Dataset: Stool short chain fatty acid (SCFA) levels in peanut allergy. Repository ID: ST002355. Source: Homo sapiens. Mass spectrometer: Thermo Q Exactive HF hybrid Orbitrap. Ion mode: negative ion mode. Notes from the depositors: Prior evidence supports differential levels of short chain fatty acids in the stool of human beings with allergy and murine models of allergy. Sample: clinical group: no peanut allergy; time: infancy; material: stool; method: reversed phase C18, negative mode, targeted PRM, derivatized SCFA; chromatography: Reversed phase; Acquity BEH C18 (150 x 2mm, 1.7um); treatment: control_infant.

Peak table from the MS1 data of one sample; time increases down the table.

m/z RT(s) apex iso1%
204.937 415 8.9e3 -
252.904 415 1.1e4 -
172.941 415 1.0e4 -
292.131 415 9.9e3 -
210.940 415 9.7e3 -
234.158 415 9.3e3 -
156.895 416 1.1e4 -
218.934 416 1.1e4 -
205.966 416 8.7e3 -
209.104 416 1.4e4 -
170.870 416 1.4e4 -
211.047 416 1.3e4 -
171.040 416 1.3e4 -
252.916 416 1.2e4 -
325.185 416 1.1e4 -
196.921 416 1.1e4 -
331.116 417 1.4e4 -
183.088 417 1.3e4 -
286.095 417 1.2e4 -
182.921 417 1.8e4 -
306.919 417 1.6e4 -
265.851 417 1.5e4 -
175.026 417 1.3e4 -
291.884 417 1.1e4 -
152.977 417 1.2e4 -
208.931 418 2.1e4 -
173.066 418 1.2e4 -
176.951 418 1.1e4 -
195.067 418 1.7e4 -
197.058 418 1.6e4 -
244.120 418 1.5e4 -
205.867 418 1.5e4 -
182.899 419 1.3e4 -
213.158 420 3.0e4 -
226.110 420 1.2e4 -
260.079 420 3.8e4 -
188.082 420 2.4e4 -
315.121 420 2.4e4 -
227.094 420 2.0e4 -
272.116 420 2.0e4 -
272.079 420 1.7e4 -
174.025 420 1.6e4 -
221.079 420 1.5e4 -
242.079 420 1.5e4 -
176.093 420 2.1e4 -
235.095 420 2.0e4 -
244.095 420 2.0e4 -
314.101 420 1.8e4 -
225.055 420 1.8e4 -
283.106 420 1.7e4 -
209.935 421 1.5e4 -
228.099 421 1.5e4 -
283.095 421 3.8e4 -
263.090 421 2.9e4 -
238.073 421 2.7e4 -
210.052 421 2.5e4 -
239.068 421 2.0e4 -
330.132 421 2.0e4 -
261.099 421 1.9e4 -
267.110 421 1.9e4 -
171.031 421 1.8e4 -
313.117 421 1.8e4 -
261.074 421 1.7e4 -
192.060 421 1.6e4 -
235.074 421 1.6e4 -
178.025 421 1.6e4 -
170.072 421 1.4e4 -
351.133 421 1.4e4 -
249.089 421 1.4e4 -
216.830 421 1.3e4 -
242.068 421 4.1e4 -
201.041 421 3.5e4 -
325.117 421 3.1e4 -
192.041 421 2.9e4 -
284.090 421 2.6e4 -
165.030 421 2.5e4 -
161.035 421 2.4e4 -
243.089 421 2.4e4 -
252.110 421 2.3e4 -
258.111 421 2.3e4 -
272.090 421 2.3e4 -
254.090 421 2.3e4 -
161.054 421 2.2e4 -
264.101 421 2.1e4 -
293.101 421 2.1e4 -
162.049 421 2.1e4 -
304.105 421 2.1e4 -
290.090 421 2.0e4 -
187.081 421 2.0e4 -
291.121 421 2.0e4 -
172.070 421 1.8e4 -
286.095 421 1.8e4 -
205.084 421 1.8e4 -
335.138 421 1.5e4 -
259.001 421 2.6e4 -
189.923 422 2.1e4 -
339.132 422 2.1e4 -
175.026 422 1.8e4 -
182.921 423 3.1e4 -
378.919 423 2.2e4 -
171.957 423 1.8e4 -
248.900 423 1.6e4 -
226.995 423 1.5e4 -
304.116 423 1.5e4 -
187.073 423 2.9e4 -
297.137 423 2.7e4 -
252.089 423 2.4e4 -
319.116 423 1.9e4 -
174.025 423 1.8e4 -
244.120 423 1.4e4 -
365.884 423 2.6e4 -
359.035 423 2.0e4 -
209.079 423 2.0e4 -
308.127 423 1.9e4 -
186.043 423 1.8e4 -
263.079 423 1.8e4 -
302.116 423 1.7e4 -
315.030 423 4.0e4 -
244.985 423 3.4e4 -
313.029 423 3.2e4 -
327.097 423 2.7e4 -
191.946 423 2.5e4 -
320.024 423 2.4e4 -
204.934 423 2.3e4 -
251.995 423 1.9e4 -
294.870 423 1.8e4 -
305.001 423 1.8e4 -
179.046 423 1.6e4 -
306.919 423 1.6e4 -
154.898 423 1.5e4 -
282.100 424 3.9e4 -
170.944 424 3.5e4 -
194.093 424 3.3e4 -
311.072 424 3.0e4 -
268.084 424 2.0e4 -
198.117 424 1.9e4 -
170.870 424 1.6e4 -
259.110 424 4.1e4 -
311.081 424 3.7e4 -
339.966 424 2.5e4 -
246.063 424 2.0e4 -
463.193 424 2.0e4 -
347.998 424 2.0e4 -
317.025 424 1.8e4 -
162.049 424 1.7e4 -
267.110 424 1.7e4 -
327.085 424 3.8e4 -
338.138 424 1.7e4 -
205.966 424 1.6e4 -
337.969 425 4.4e4 -
311.993 425 3.6e4 -
182.921 425 3.0e4 -
216.937 425 2.6e4 -
170.098 425 2.1e4 -
245.130 425 2.0e4 -
191.931 425 1.6e4 -
248.075 425 4.1e4 -
174.030 425 2.6e4 -
237.930 425 2.3e4 -
179.065 425 2.2e4 -
228.963 425 2.1e4 -
226.995 425 2.1e4 -
187.039 425 1.9e4 -
153.049 425 1.8e4 -
209.104 425 1.7e4 -
194.988 425 1.7e4 -
180.060 425 1.6e4 -
265.890 425 1.5e4 -
177.066 425 1.5e4 -
384.936 425 1.5e4 -
198.112 425 3.2e4 -
194.076 425 2.0e4 -
214.163 425 1.6e4 -
209.927 425 1.5e4 -
307.856 425 1.4e4 -
186.051 425 2.4e4 -
161.055 425 2.2e4 -
180.052 425 2.1e4 -
199.039 425 2.1e4 -
326.137 425 1.8e4 -
320.886 425 1.7e4 -
174.041 426 4.4e4 -
339.133 426 2.3e4 -
313.117 426 2.2e4 -
225.055 426 2.0e4 -
245.104 426 1.8e4 -
295.106 426 1.8e4 -
172.072 426 1.7e4 -
261.099 426 1.7e4 -
216.013 426 1.6e4 -
182.921 426 4.1e4 -
150.946 426 2.4e4 -
260.961 426 1.4e4 -
234.912 426 2.3e4 -
197.046 426 2.0e4 -
197.058 426 1.8e4 -
307.116 426 1.6e4 -
229.050 427 3.5e4 -
262.912 427 2.2e4 -
175.026 427 2.1e4 -
161.056 427 2.0e4 -
203.869 427 1.9e4 -
241.050 427 1.8e4 -
323.138 427 1.8e4 -
174.025 427 1.8e4 -
229.937 427 1.7e4 -
293.101 427 1.7e4 -
232.944 427 1.7e4 -
277.095 427 1.5e4 -
154.923 427 1.4e4 -
185.067 427 1.4e4 -
207.065 427 3.2e4 -
271.069 427 3.1e4 -
245.053 427 3.0e4 -
273.017 427 1.4e4 -
276.060 427 2.5e4 -
246.886 427 1.9e4 -
241.892 427 1.6e4 -
167.065 428 1.7e4 -
168.989 428 1.7e4 -
218.321 428 1.4e4 -
205.867 428 1.5e4 -
211.047 428 1.3e4 -
213.160 428 3.5e4 -
205.084 428 1.9e4 -
208.127 428 3.1e4 -
292.873 429 1.6e4 -
199.921 429 1.4e4 -
182.093 429 1.3e4 -
170.870 429 1.5e4 -
226.927 429 1.2e4 -
304.105 429 2.2e4 -
174.030 429 2.2e4 -
321.122 429 2.1e4 -
330.132 429 2.1e4 -
163.025 429 2.0e4 -
242.079 429 2.0e4 -
249.089 429 2.0e4 -
288.122 429 1.9e4 -
173.066 429 1.8e4 -
171.040 429 1.8e4 -
308.127 429 1.8e4 -
276.074 429 1.7e4 -
187.039 429 1.5e4 -
294.121 429 1.5e4 -
306.111 429 1.4e4 -
274.095 430 4.0e4 -
283.106 430 2.2e4 -
313.106 430 2.1e4 -
171.031 430 2.0e4 -
290.090 430 2.0e4 -
295.095 430 2.0e4 -
225.078 430 1.9e4 -
246.063 430 1.8e4 -
327.133 430 1.8e4 -
194.076 430 1.7e4 -
208.931 430 1.8e4 -
240.929 430 1.3e4 -
206.076 430 2.6e4 -
272.079 430 2.3e4 -
184.051 430 2.2e4 -
284.090 430 2.1e4 -
297.122 430 2.0e4 -
286.095 430 2.0e4 -
299.090 430 1.9e4 -
351.133 430 1.9e4 -
306.121 430 1.9e4 -
268.105 430 1.7e4 -
296.090 430 1.7e4 -
213.063 430 1.7e4 -
254.116 430 1.7e4 -
340.117 430 1.6e4 -
261.074 430 1.5e4 -
307.116 430 1.5e4 -
213.055 430 1.8e4 -
228.099 430 1.7e4 -
192.060 431 2.0e4 -
261.099 431 2.0e4 -
245.068 431 1.9e4 -
217.092 431 1.8e4 -
260.090 431 1.6e4 -
202.109 431 1.6e4 -
226.050 431 1.5e4 -
186.044 431 1.4e4 -
226.995 431 1.2e4 -
227.094 431 2.1e4 -
317.100 431 1.6e4 -
259.084 431 1.5e4 -
278.126 431 1.4e4 -
199.083 431 1.4e4 -
216.830 431 1.3e4 -
154.923 432 1.6e4 -
271.921 432 1.3e4 -
241.010 432 1.1e4 -
307.856 432 1.5e4 -
291.884 432 1.0e4 -
163.897 433 1.9e4 -
265.851 433 1.7e4 -
259.816 433 1.3e4 -
203.844 433 1.2e4 -
152.977 433 1.0e4 -
181.976 433 9.6e3 -
191.931 433 1.3e4 -
209.935 433 1.1e4 -
275.906 433 1.4e4 -
235.074 434 1.2e4 -
291.007 434 1.2e4 -
191.076 434 1.1e4 -
187.073 434 2.3e4 -
319.080 434 1.5e4 -
295.095 434 1.3e4 -
228.052 434 1.2e4 -
174.997 435 1.1e4 -
215.034 435 1.1e4 -
321.122 435 1.7e4 -
171.957 435 1.4e4 -
187.039 435 1.4e4 -
162.893 435 1.3e4 -
294.121 435 1.2e4 -
242.079 435 1.2e4 -
154.898 436 1.5e4 -
313.117 436 1.4e4 -
206.093 436 1.3e4 -
226.995 436 1.2e4 -
182.921 436 2.0e4 -
189.923 436 1.6e4 -
174.914 436 1.3e4 -
278.116 436 1.6e4 -
249.111 436 1.2e4 -
174.049 436 1.2e4 -
254.079 436 1.2e4 -
319.116 437 1.6e4 -
290.090 437 1.5e4 -
340.079 437 1.5e4 -
163.025 437 1.4e4 -
279.111 437 1.4e4 -
335.138 437 1.3e4 -
173.066 437 1.3e4 -
224.058 437 1.1e4 -
306.121 437 1.1e4 -
205.084 437 1.7e4 -
227.094 437 1.6e4 -
217.092 437 1.6e4 -
221.079 437 1.5e4 -
251.995 437 1.5e4 -
245.104 437 1.4e4 -
191.931 437 1.3e4 -
292.873 437 1.3e4 -
199.047 437 1.1e4 -
172.072 437 1.1e4 -
243.947 438 1.4e4 -
212.983 438 1.3e4 -
168.989 438 1.3e4 -
240.074 438 1.2e4 -
205.109 438 1.2e4 -
227.967 438 1.5e4 -
209.104 438 1.4e4 -
216.013 438 1.3e4 -
165.030 439 1.7e4 -
199.921 439 1.3e4 -
291.884 439 1.0e4 -
208.934 439 2.7e4 -
182.899 439 1.3e4 -
172.941 439 1.0e4 -
182.921 439 2.3e4 -
163.897 439 1.7e4 -
265.851 439 1.6e4 -
252.916 439 1.3e4 -
259.816 439 1.2e4 -
209.926 439 1.2e4 -
184.051 439 1.3e4 -
248.887 440 1.1e4 -
164.835 440 1.0e4 -
240.929 440 1.1e4 -
264.935 440 1.0e4 -
229.874 440 9.7e3 -
191.931 440 1.5e4 -
162.893 441 1.2e4 -
205.966 441 1.6e4 -
306.919 441 1.3e4 -
174.996 441 1.1e4 -
180.060 441 1.6e4 -
232.120 441 1.3e4 -
296.090 441 1.2e4 -
255.110 441 1.1e4 -
307.116 441 1.8e4 -
264.074 441 1.6e4 -
213.063 441 1.5e4 -
291.007 442 1.6e4 -
212.983 442 1.4e4 -
214.109 443 1.6e4 -
210.052 443 1.8e4 -
171.040 443 1.6e4 -
268.105 443 1.4e4 -
240.074 443 1.4e4 -
203.869 443 1.4e4 -
305.101 444 2.2e4 -
263.079 444 1.9e4 -
177.066 444 1.9e4 -
321.122 444 1.9e4 -
